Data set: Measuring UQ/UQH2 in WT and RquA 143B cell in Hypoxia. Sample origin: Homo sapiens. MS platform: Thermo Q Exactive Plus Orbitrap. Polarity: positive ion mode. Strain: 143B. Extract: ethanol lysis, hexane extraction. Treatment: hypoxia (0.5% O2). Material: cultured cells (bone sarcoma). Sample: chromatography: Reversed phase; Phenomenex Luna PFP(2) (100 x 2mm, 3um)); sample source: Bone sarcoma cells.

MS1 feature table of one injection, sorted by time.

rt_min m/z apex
2.10 717.564 5.3e4
2.10 804.675 4.0e4
2.10 830.696 3.7e4
2.10 657.560 1.5e5
2.10 663.573 1.2e5
2.11 890.663 3.5e4
2.11 842.688 9.1e4
2.11 690.545 9.5e4
2.11 846.665 6.7e4
2.11 889.581 4.4e4
2.11 846.656 6.5e4
2.11 851.683 6.5e4
2.11 716.559 6.4e4
2.12 847.648 3.6e4
2.12 776.668 1.0e5
2.12 842.698 8.4e4
2.12 894.691 6.2e4
2.12 630.634 7.2e4
2.12 828.554 5.8e4
2.12 600.608 5.2e4
2.12 640.639 4.0e4
2.12 828.529 7.0e4
2.12 851.687 5.5e4
2.12 830.688 3.5e4
2.13 761.480 1.4e5
2.13 740.534 7.6e4
2.13 860.511 5.8e4
2.13 729.541 3.5e4
2.14 854.698 4.1e4
2.14 767.030 9.3e4
2.14 745.016 4.1e4
2.14 804.552 3.7e4
2.14 804.680 4.5e4
2.14 885.548 3.8e4
2.15 851.679 6.5e4
2.15 694.566 5.8e4
2.15 761.877 5.8e4
2.15 829.555 5.0e4
2.15 760.958 4.8e4
2.15 876.552 4.2e4
2.15 731.577 9.6e4
2.15 664.544 7.4e4
2.15 611.540 4.0e4
2.16 765.577 5.7e4
2.16 745.014 4.4e4
2.16 902.561 4.3e4
2.16 888.565 4.1e4
2.16 849.671 6.1e4
2.16 745.007 5.2e4
2.16 830.557 5.1e4
2.16 889.570 4.4e4
2.16 633.637 7.1e4
2.16 664.453 6.0e4
2.17 630.621 1.5e5
2.17 854.710 4.6e4
2.18 760.807 8.3e4
2.18 731.579 7.2e4
2.19 745.006 5.5e4
2.19 905.602 5.1e4
2.19 664.527 6.4e4
2.19 717.558 4.8e4
2.19 654.554 4.6e4
2.19 804.555 3.8e4
2.19 842.690 9.4e4
2.19 741.543 3.7e4
2.20 843.732 5.4e4
2.20 888.540 4.8e4
2.20 845.533 3.5e4
2.21 888.559 4.6e4
2.21 760.809 1.1e5
2.21 750.529 6.5e4
2.21 765.572 5.1e4
2.21 850.666 1.2e5
2.21 731.576 8.7e4
2.21 905.590 5.7e4
2.22 664.440 8.2e4
2.22 647.456 7.9e4
2.22 680.485 3.6e4
2.22 781.576 1.1e5
2.22 746.716 8.4e4
2.22 630.632 5.9e4
2.22 858.596 4.6e4
2.22 750.648 1.1e5
2.23 630.616 5.4e4
2.23 760.215 5.3e4
2.23 804.670 4.1e4
2.23 847.647 3.6e4
2.23 872.703 3.6e4
2.23 828.528 7.2e4
2.24 889.578 3.8e4
2.24 830.690 3.5e4
2.24 665.527 3.5e4
2.24 674.462 1.5e5
2.24 722.497 5.8e4
2.24 717.564 5.2e4
2.24 664.544 6.9e4
2.25 841.720 9.7e4
2.25 765.597 5.7e4
2.25 905.600 4.5e4
2.25 860.487 6.3e4
2.26 892.679 6.1e4
2.26 723.001 4.8e4
2.26 843.734 6.0e4
2.26 827.690 8.2e4
2.26 694.561 5.7e4
2.26 751.536 4.9e4
2.26 889.570 3.5e4
2.27 760.874 1.4e5
2.27 842.679 9.6e4
2.27 846.658 6.8e4
2.27 751.546 4.1e4
2.27 956.642 3.6e4
2.27 858.601 4.6e4
2.27 804.554 4.1e4
2.28 849.667 7.0e4
2.28 761.875 6.4e4
2.28 717.557 4.6e4
2.28 805.554 3.9e4
2.28 886.538 3.5e4
2.28 731.578 9.5e4
2.28 860.512 6.3e4
2.28 888.549 5.3e4
2.28 854.696 4.7e4
2.28 863.655 7.2e4
2.28 765.593 6.1e4
2.28 746.885 5.3e4
2.28 905.589 4.3e4
2.28 606.551 5.1e4
2.29 957.151 4.5e4
2.29 680.489 3.9e4
2.29 630.619 9.7e4
2.30 876.552 4.2e4
2.30 845.529 3.8e4
2.30 794.069 3.6e4
2.30 731.568 9.2e4
2.30 781.574 8.7e4
2.30 611.537 5.4e4
2.30 906.599 4.9e4
2.30 680.484 4.1e4
2.30 846.642 4.1e4
2.30 956.639 3.6e4
2.30 788.052 3.5e4
2.30 700.485 3.5e4
2.31 647.457 1.0e5
2.31 664.443 1.0e5
2.31 888.549 5.8e4
2.31 630.629 8.3e4
2.32 760.216 5.7e4
2.32 761.359 5.6e4
2.32 741.548 3.7e4
2.32 694.557 3.9e4
2.32 889.564 3.9e4
2.32 841.718 9.7e4
2.32 731.577 8.4e4
2.32 740.540 8.3e4
2.32 846.659 6.9e4
2.32 750.527 5.6e4
2.32 843.733 5.5e4
2.32 861.508 3.7e4
2.32 700.982 3.4e4
2.33 859.586 3.8e4
2.33 628.534 1.2e5
2.33 828.528 7.5e4
2.34 902.557 3.8e4
2.34 804.543 4.6e4
2.34 760.956 4.4e4
2.34 781.053 3.8e4
2.34 934.635 5.7e4
2.34 888.560 4.8e4
2.34 896.705 7.4e4
2.35 912.608 3.8e4
2.35 828.548 6.8e4
2.35 664.528 5.4e4
2.35 890.624 3.9e4
2.35 935.631 3.6e4
2.36 888.546 5.5e4
2.36 611.539 4.5e4
2.36 761.214 3.9e4
2.36 830.682 3.6e4
2.36 781.583 8.9e4
2.36 611.529 5.7e4
2.36 750.625 1.2e5
2.36 905.591 4.5e4
2.37 889.571 4.4e4
2.37 741.547 3.5e4
2.37 935.132 5.1e4
2.37 854.559 4.2e4
2.37 860.488 6.3e4
2.37 804.671 3.7e4
2.37 905.605 5.5e4
2.37 912.610 5.0e4
2.38 781.572 7.3e4
2.38 740.545 6.8e4
2.38 843.730 5.4e4
2.38 854.551 4.6e4
2.38 765.598 5.9e4
2.38 804.554 4.6e4
2.38 890.628 4.4e4
2.38 634.643 3.7e4
2.39 664.443 6.3e4
